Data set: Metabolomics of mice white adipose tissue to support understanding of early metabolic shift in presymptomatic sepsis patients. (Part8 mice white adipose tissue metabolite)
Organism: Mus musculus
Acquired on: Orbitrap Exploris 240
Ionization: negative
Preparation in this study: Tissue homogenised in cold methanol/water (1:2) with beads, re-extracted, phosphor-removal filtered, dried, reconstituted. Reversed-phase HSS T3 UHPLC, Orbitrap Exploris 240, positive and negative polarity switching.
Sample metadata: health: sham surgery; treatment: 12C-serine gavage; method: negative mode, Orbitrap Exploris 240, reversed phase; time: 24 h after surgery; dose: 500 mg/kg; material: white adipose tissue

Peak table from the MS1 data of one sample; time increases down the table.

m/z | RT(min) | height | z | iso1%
290.890 | 11.41 | 3.3e4 | - | -
340.203 | 11.41 | 3.1e4 | - | -
550.799 | 11.41 | 3.0e4 | - | -
157.863 | 11.41 | 2.9e4 | - | -
450.843 | 11.42 | 3.5e4 | - | -
193.997 | 11.42 | 3.2e4 | - | -
365.884 | 11.43 | 3.4e4 | - | -
189.940 | 11.43 | 2.7e4 | - | -
657.717 | 11.44 | 3.6e4 | - | -
204.897 | 11.44 | 2.7e4 | - | -
355.849 | 11.45 | 3.6e4 | - | -
166.994 | 11.45 | 3.4e4 | - | -
520.911 | 11.45 | 3.2e4 | - | -
386.859 | 11.45 | 3.2e4 | - | -
158.893 | 11.45 | 2.9e4 | - | -
493.819 | 11.45 | 2.8e4 | - | -
164.895 | 11.46 | 3.4e4 | - | -
327.906 | 11.46 | 3.4e4 | - | -
404.954 | 11.46 | 3.3e4 | - | -
187.097 | 11.46 | 2.7e4 | - | -
223.901 | 11.47 | 1.3e5 | - | -
238.858 | 11.47 | 4.5e4 | - | -
403.849 | 11.47 | 3.7e4 | - | -
418.846 | 11.47 | 3.7e4 | - | -
552.776 | 11.48 | 3.2e4 | - | -
582.881 | 11.48 | 3.2e4 | - | -
117.000 | 11.48 | 3.0e4 | - | -
193.997 | 11.48 | 3.0e4 | - | -
321.872 | 11.48 | 2.8e4 | - | -
102.934 | 11.50 | 8.8e4 | - | -
778.711 | 11.50 | 3.6e4 | - | -
276.896 | 11.50 | 3.2e4 | - | -
481.793 | 11.50 | 3.1e4 | - | -
266.896 | 11.51 | 4.9e4 | - | -
319.890 | 11.51 | 3.9e4 | - | -
186.934 | 11.51 | 3.4e4 | - | -
414.851 | 11.51 | 3.4e4 | - | -
181.907 | 11.51 | 3.1e4 | - | -
171.947 | 11.51 | 3.0e4 | - | -
306.908 | 11.51 | 2.9e4 | - | -
611.718 | 11.51 | 2.9e4 | - | -
285.853 | 11.51 | 2.7e4 | - | -
127.942 | 11.52 | 4.9e4 | - | -
83.931 | 11.52 | 3.6e4 | - | -
271.874 | 11.52 | 3.2e4 | - | -
165.894 | 11.52 | 3.1e4 | - | -
330.899 | 11.53 | 4.2e4 | - | -
189.889 | 11.53 | 2.8e4 | - | -
407.879 | 11.54 | 3.8e4 | - | -
248.922 | 11.54 | 3.5e4 | - | -
384.874 | 11.54 | 3.1e4 | - | -
202.929 | 11.54 | 2.9e4 | - | -
244.884 | 11.54 | 2.9e4 | - | -
462.878 | 11.56 | 7.2e4 | - | -
228.897 | 11.56 | 4.6e4 | - | -
452.923 | 11.56 | 3.7e4 | - | -
130.984 | 11.56 | 3.3e4 | - | -
690.750 | 11.56 | 3.1e4 | - | -
530.792 | 11.56 | 3.0e4 | - | -
394.818 | 11.56 | 2.7e4 | - | -
146.966 | 11.57 | 7.0e4 | - | -
204.897 | 11.57 | 3.8e4 | - | -
579.812 | 11.57 | 3.3e4 | - | -
173.876 | 11.57 | 3.1e4 | - | -
454.135 | 11.57 | 2.7e4 | - | -
204.018 | 11.58 | 5.0e4 | - | -
271.228 | 11.58 | 4.4e4 | - | -
463.890 | 11.58 | 4.2e4 | - | -
104.929 | 11.58 | 3.6e4 | - | -
214.880 | 11.58 | 3.4e4 | - | -
350.858 | 11.58 | 3.3e4 | - | -
790.695 | 11.58 | 3.1e4 | - | -
518.831 | 11.59 | 4.6e4 | - | -
517.779 | 11.59 | 3.9e4 | - | -
344.864 | 11.59 | 3.7e4 | - | -
219.951 | 11.60 | 1.1e5 | - | -
333.865 | 11.60 | 3.3e4 | - | -
237.959 | 11.60 | 3.0e4 | - | -
464.164 | 11.60 | 2.8e4 | - | -
522.777 | 11.60 | 2.8e4 | - | -
102.934 | 11.62 | 7.1e4 | - | -
390.872 | 11.62 | 4.1e4 | - | -
192.890 | 11.62 | 3.6e4 | - | -
220.945 | 11.62 | 3.1e4 | - | -
124.891 | 11.63 | 4.3e4 | - | -
756.740 | 11.63 | 3.3e4 | - | -
290.890 | 11.63 | 3.0e4 | - | -
314.848 | 11.63 | 2.7e4 | - | -
166.994 | 11.64 | 3.5e4 | - | -
154.974 | 11.64 | 3.1e4 | - | -
330.899 | 11.64 | 3.1e4 | - | -
348.839 | 11.64 | 3.0e4 | - | -
126.905 | 11.64 | 2.7e4 | - | -
256.868 | 11.65 | 3.6e4 | - | -
539.825 | 11.65 | 3.4e4 | - | -
319.890 | 11.65 | 3.4e4 | - | -
131.944 | 11.65 | 3.0e4 | - | -
102.934 | 11.66 | 7.7e4 | - | -
349.903 | 11.66 | 5.7e4 | - | -
191.946 | 11.66 | 3.5e4 | - | -
